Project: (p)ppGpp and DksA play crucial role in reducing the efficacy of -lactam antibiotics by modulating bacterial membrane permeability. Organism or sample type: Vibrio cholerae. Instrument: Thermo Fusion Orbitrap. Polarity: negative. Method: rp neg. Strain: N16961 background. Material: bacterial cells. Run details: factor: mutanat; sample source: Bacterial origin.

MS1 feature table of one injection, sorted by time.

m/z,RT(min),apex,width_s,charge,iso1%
146.901,11.96,9.9e3,25,-,-
256.881,11.96,8.8e3,27,-,-
319.890,11.96,8.7e3,25,-,-
515.838,11.96,8.6e3,27,-,-
432.857,11.96,8.5e3,20,-,-
320.849,11.96,8.0e3,14,-,-
258.878,11.96,7.4e3,23,-,-
332.876,11.96,7.2e3,11,-,-
192.890,11.96,6.9e3,30,-,-
354.957,11.96,5.7e3,23,-,-
199.849,11.99,2.0e4,14,-,-
158.928,11.99,1.9e4,32,-,-
644.852,11.99,1.7e4,32,-,-
566.835,11.99,1.5e4,25,-,-
110.943,11.99,1.2e4,32,-,-
447.851,11.99,9.2e3,19,-,-
154.898,11.99,8.9e3,30,-,-
696.793,11.99,8.3e3,14,-,-
136.932,11.99,8.2e3,27,-,-
474.869,11.99,7.4e3,18,-,-
388.836,11.99,7.2e3,19,-,-
813.469,11.99,6.7e3,23,-,-
360.858,11.99,6.2e3,16,-,-
132.982,11.99,6.1e3,11,-,-
114.939,11.99,5.8e3,18,-,-
189.932,11.99,5.7e3,34,-,-
702.810,11.99,5.3e3,11,-,-
156.930,12.02,2.5e4,32,-,-
266.910,12.02,2.0e4,30,-,-
190.891,12.02,1.8e4,23,-,-
334.898,12.02,1.7e4,21,-,-
302.899,12.02,1.5e4,30,-,-
571.245,12.02,1.4e4,30,-,-
592.838,12.02,1.3e4,34,-,-
92.928,12.02,1.3e4,51,-,-
404.882,12.02,1.0e4,30,-,-
358.861,12.02,9.5e3,27,-,-
464.856,12.02,9.4e3,27,-,-
326.866,12.02,9.3e3,32,-,-
661.842,12.02,7.5e3,37,-,-
480.886,12.02,6.9e3,53,-,-
628.874,12.02,6.0e3,25,-,-
473.853,12.02,6.0e3,20,-,-
500.845,12.02,5.9e3,18,-,-
436.877,12.05,2.2e4,37,-,-
243.956,12.05,1.9e4,43,-,-
456.862,12.05,1.5e4,34,-,-
216.937,12.05,1.3e4,43,-,-
198.932,12.05,1.2e4,32,-,-
320.886,12.05,9.3e3,51,-,-
284.925,12.05,8.9e3,43,-,-
560.887,12.05,8.8e3,30,-,-
387.877,12.05,7.5e3,30,-,-
316.875,12.05,6.7e3,43,-,-
292.987,12.05,6.2e3,34,-,-
541.840,12.05,6.0e3,21,-,-
364.938,12.05,4.8e3,39,-,-
362.941,12.08,3.3e4,50,-,-
200.920,12.08,2.3e4,36,-,-
402.885,12.08,2.0e4,27,-,-
385.880,12.08,1.7e4,35,-,-
185.911,12.08,1.6e4,27,-,-
276.924,12.08,1.3e4,23,-,-
412.899,12.08,1.2e4,30,-,-
268.907,12.08,1.2e4,32,-,-
91.014,12.08,1.1e4,36,-,-
392.856,12.08,1.1e4,27,-,-
453.867,12.08,1.1e4,30,-,-
290.874,12.08,1.1e4,23,-,-
344.911,12.08,1.0e4,35,-,-
324.869,12.08,9.8e3,25,-,-
394.853,12.08,8.5e3,23,-,-
438.874,12.08,8.4e3,27,-,-
146.987,12.08,7.1e3,80,-,-
325.907,12.08,7.1e3,37,-,-
654.808,12.08,6.3e3,12,-,-
635.261,12.08,6.2e3,20,-,-
548.874,12.08,5.9e3,50,-,-
390.874,12.08,5.7e3,28,-,-
192.959,12.08,4.8e3,28,-,-
609.828,12.08,4.8e3,27,-,-
294.954,12.11,3.5e4,60,-,-
249.905,12.11,1.6e4,34,-,-
504.865,12.11,1.6e4,43,-,-
240.929,12.11,1.4e4,50,-,-
328.904,12.11,1.2e4,34,-,-
406.881,12.11,9.1e3,27,-,-
419.875,12.11,6.2e3,28,-,-
401.853,12.11,5.6e3,23,-,-
216.922,12.11,5.0e3,18,-,-
146.983,12.11,5.0e3,9,-,-
104.954,12.14,3.3e4,32,-,-
174.002,12.14,2.0e4,41,-,-
530.867,12.14,1.8e4,36,-,-
311.944,12.14,1.4e4,46,-,-
492.899,12.14,1.3e4,34,-,-
147.963,12.14,1.3e4,55,-,-
308.916,12.14,1.2e4,43,-,-
384.863,12.14,1.1e4,43,-,-
614.273,12.14,1.1e4,16,-,-
352.912,12.14,1.1e4,41,-,-
712.839,12.14,1.0e4,28,-,-
521.855,12.14,9.4e3,25,-,-
336.895,12.14,9.3e3,27,-,-
322.893,12.14,8.8e3,34,-,-
728.813,12.14,7.9e3,27,-,-
452.851,12.14,7.4e3,30,-,-
718.856,12.14,6.7e3,34,-,-
640.840,12.14,6.6e3,23,-,-
650.797,12.14,5.7e3,25,-,-
478.294,12.14,5.6e3,14,-,-
196.947,12.14,5.4e3,30,-,-
296.951,12.14,5.1e3,37,-,-
306.919,12.17,3.6e4,51,-,-
463.896,12.17,2.8e4,37,-,-
531.884,12.17,1.9e4,39,-,-
162.940,12.17,1.6e4,35,-,-
598.855,12.17,1.5e4,35,-,-
155.010,12.17,1.3e4,103,-,-
479.870,12.17,1.3e4,39,-,-
91.014,12.17,1.2e4,23,-,-
391.897,12.17,1.1e4,50,-,-
599.871,12.17,1.1e4,43,-,-
634.823,12.17,1.1e4,23,-,-
660.825,12.17,9.5e3,28,-,-
430.929,12.17,8.9e3,43,-,-
249.964,12.17,8.8e3,32,-,-
228.903,12.17,7.2e3,32,-,-
231.896,12.17,6.2e3,21,-,-
248.080,12.17,5.8e3,14,-,-
667.859,12.17,5.8e3,44,-,-
409.847,12.17,5.3e3,14,-,-
464.878,12.17,4.0e3,14,-,-
400.909,12.20,1.7e4,32,-,-
255.922,12.20,1.4e4,59,-,-
547.858,12.20,9.8e3,43,-,-
147.970,12.20,7.3e3,28,-,-
339.883,12.20,6.2e3,35,-,-
677.816,12.20,5.8e3,11,-,-
656.813,12.20,5.5e3,23,-,-
462.880,12.23,2.0e4,39,-,-
264.935,12.23,2.0e4,46,-,-
332.922,12.23,2.0e4,37,-,-
572.852,12.23,1.2e4,34,-,-
170.944,12.23,1.0e4,64,-,-
257.919,12.23,7.3e3,39,-,-
254.906,12.23,6.5e3,28,-,-
469.841,12.23,4.5e3,27,-,-
402.870,12.23,4.4e3,12,-,-
552.858,12.23,4.1e3,16,-,-
394.892,12.26,3.1e4,44,-,-
582.881,12.26,2.3e4,43,-,-
411.882,12.26,1.7e4,37,-,-
468.897,12.26,1.5e4,41,-,-
442.894,12.26,1.4e4,51,-,-
379.931,12.26,1.3e4,41,-,-
650.868,12.26,1.2e4,37,-,-
90.993,12.26,1.2e4,37,-,-
396.891,12.26,9.6e3,32,-,-
459.884,12.26,8.2e3,46,-,-
281.925,12.26,7.8e3,35,-,-
317.952,12.26,5.9e3,37,-,-
407.871,12.26,5.1e3,25,-,-
314.924,12.26,4.9e3,12,-,-
224.999,12.26,4.5e3,7,-,-
417.900,12.29,1.1e4,37,-,-
666.842,12.29,8.6e3,34,-,-
520.839,12.29,8.5e3,25,-,-
605.888,12.29,7.8e3,51,-,-
458.868,12.29,7.7e3,32,-,-
615.845,12.29,7.6e3,27,-,-
244.972,12.29,7.2e3,43,-,-
537.829,12.29,6.3e3,25,-,-
589.843,12.29,5.5e3,37,-,-
130.957,12.29,5.2e3,46,-,-
470.873,12.29,4.6e3,12,-,-
455.864,12.29,4.5e3,27,-,-
363.942,12.29,4.5e3,19,-,-
734.830,12.29,4.4e3,12,-,-
574.849,12.29,3.9e3,18,-,-
452.923,12.32,2.8e4,44,-,-
323.909,12.32,1.9e4,59,-,-
374.907,12.32,1.7e4,60,-,-
204.957,12.32,1.1e4,41,-,-
536.884,12.32,9.6e3,41,-,-
526.856,12.32,7.7e3,16,-,-
390.881,12.32,7.4e3,23,-,-
239.988,12.32,5.9e3,28,-,-
588.826,12.32,5.8e3,39,-,-
605.817,12.32,5.8e3,7,-,-
432.866,12.32,4.4e3,12,-,-
501.861,12.32,4.1e3,14,-,-
154.974,12.35,2.6e4,48,-,-
588.898,12.35,9.7e3,46,-,-
553.875,12.35,8.5e3,39,-,-
604.872,12.35,6.8e3,32,-,-
486.903,12.35,6.2e3,39,-,-
146.983,12.35,5.2e3,34,-,-
523.851,12.35,3.7e3,20,-,-
110.985,12.35,3.5e3,16,-,-
